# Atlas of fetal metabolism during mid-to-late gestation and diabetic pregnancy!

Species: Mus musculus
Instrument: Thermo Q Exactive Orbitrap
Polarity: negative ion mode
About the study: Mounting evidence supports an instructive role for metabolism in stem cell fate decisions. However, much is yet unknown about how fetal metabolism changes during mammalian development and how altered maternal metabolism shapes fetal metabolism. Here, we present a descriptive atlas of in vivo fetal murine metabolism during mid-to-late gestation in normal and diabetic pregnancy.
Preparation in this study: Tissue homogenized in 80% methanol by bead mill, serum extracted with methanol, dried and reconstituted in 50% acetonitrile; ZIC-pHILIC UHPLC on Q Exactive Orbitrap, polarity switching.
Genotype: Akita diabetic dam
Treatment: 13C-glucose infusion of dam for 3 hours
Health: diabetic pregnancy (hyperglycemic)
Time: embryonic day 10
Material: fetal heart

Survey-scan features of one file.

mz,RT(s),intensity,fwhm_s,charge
332.8968,1163,5.1e4,338,-
316.8827,1163,1.7e4,330,-
436.8265,1163,1.5e4,204,-
315.8860,1167,2.7e4,297,-
194.9642,1170,2.5e4,315,-
165.9427,1170,2.2e4,336,-
185.0288,1174,3.2e4,71,-
160.9642,1177,3.9e4,333,-
268.9208,1185,2.2e4,279,-
308.0580,1185,1.3e4,312,-
447.9968,1185,1.2e4,338,-
254.9313,1188,3.1e4,311,-
184.9519,1188,2.9e4,88,-
300.9050,1188,2.4e4,336,-
118.9411,1188,1.2e4,61,-
492.8352,1195,1.3e4,290,-
182.8987,1205,9.8e4,46,-
329.9250,1209,4.3e4,330,-
294.9121,1216,5.0e4,333,-
250.9481,1220,3.8e5,335,-
122.9667,1220,3.1e5,171,-
182.9305,1220,6.6e4,18,-
178.9751,1220,4.0e4,337,-
117.0398,1220,2.8e4,247,-
272.9301,1220,1.8e4,293,-
183.0290,1227,1.1e5,31,-
185.0274,1227,3.3e4,28,-
136.9486,1227,2.2e4,304,-
95.0041,1227,1.7e4,28,-
94.9690,1227,1.5e4,42,-
134.9847,1230,8.6e4,337,-
184.9876,1230,3.3e4,87,-
174.9739,1230,1.6e4,329,-
184.9951,1230,1.4e4,137,-
120.9714,1233,2.1e5,393,-
182.9910,1233,9.3e4,77,-
224.9478,1233,1.9e4,329,-
251.9476,1237,4.0e4,338,-
296.8831,1237,2.3e4,315,-
182.9424,1237,1.4e4,28,-
194.9521,1244,1.7e5,329,-
133.0175,1244,6.0e4,365,-
184.9900,1244,2.9e4,84,-
255.9190,1244,2.7e4,336,-
75.9935,1244,1.5e4,279,-
182.8974,1248,9.4e4,28,-
183.0314,1248,5.8e4,28,-
182.9466,1248,3.3e4,49,-
198.9900,1248,1.5e4,332,-
208.9536,1251,1.7e4,326,-
182.9385,1254,9.8e4,52,-
184.9351,1254,3.3e4,73,-
292.9169,1254,2.5e4,293,-
191.0193,1258,1.6e4,337,-
348.8618,1261,2.4e4,267,-
354.9045,1261,1.5e4,338,-
94.9894,1261,1.5e4,91,-
328.8884,1265,2.5e4,264,-
184.9540,1265,1.9e4,35,-
370.8937,1265,1.6e4,311,-
182.9270,1265,1.6e4,24,-
182.8993,1268,9.0e4,49,-
182.9560,1268,8.8e4,267,-
330.9222,1268,2.6e4,312,-
90.0267,1268,1.6e4,479,-
174.9667,1268,1.3e4,66,-
328.9255,1272,2.4e5,341,-
182.9358,1275,1.1e5,52,-
183.0302,1275,9.0e4,38,-
184.9324,1275,3.5e4,70,-
276.9265,1275,2.5e4,318,-
272.9170,1275,2.4e4,264,-
182.9880,1279,1.0e5,38,-
173.9696,1279,2.0e4,322,-
240.0226,1279,1.4e4,255,-
172.9699,1282,3.6e5,329,-
212.9503,1282,3.4e4,282,-
182.9999,1282,2.4e4,24,-
150.9588,1282,1.3e4,282,-
154.9591,1286,9.3e4,325,-
192.9755,1286,2.7e4,318,-
154.9715,1296,5.6e4,308,-
184.8950,1296,3.2e4,28,-
372.9154,1296,1.4e4,295,-
184.9541,1303,2.1e4,31,-
252.9442,1307,3.8e4,335,-
238.9488,1317,2.3e4,322,-
182.9277,1317,2.3e4,28,-
232.9372,1317,2.1e4,250,-
234.9328,1320,2.8e4,345,-
198.9493,1320,2.8e4,315,-
372.8771,1320,2.8e4,329,1
288.0709,1320,2.0e4,235,-
76.9902,1320,1.8e4,340,-
152.9264,1320,1.8e4,275,-
290.9283,1320,1.4e4,268,-
171.1215,1320,1.3e4,555,-
168.9606,1324,7.8e4,289,-
182.9914,1324,7.3e4,28,-
134.9602,1324,7.3e4,339,-
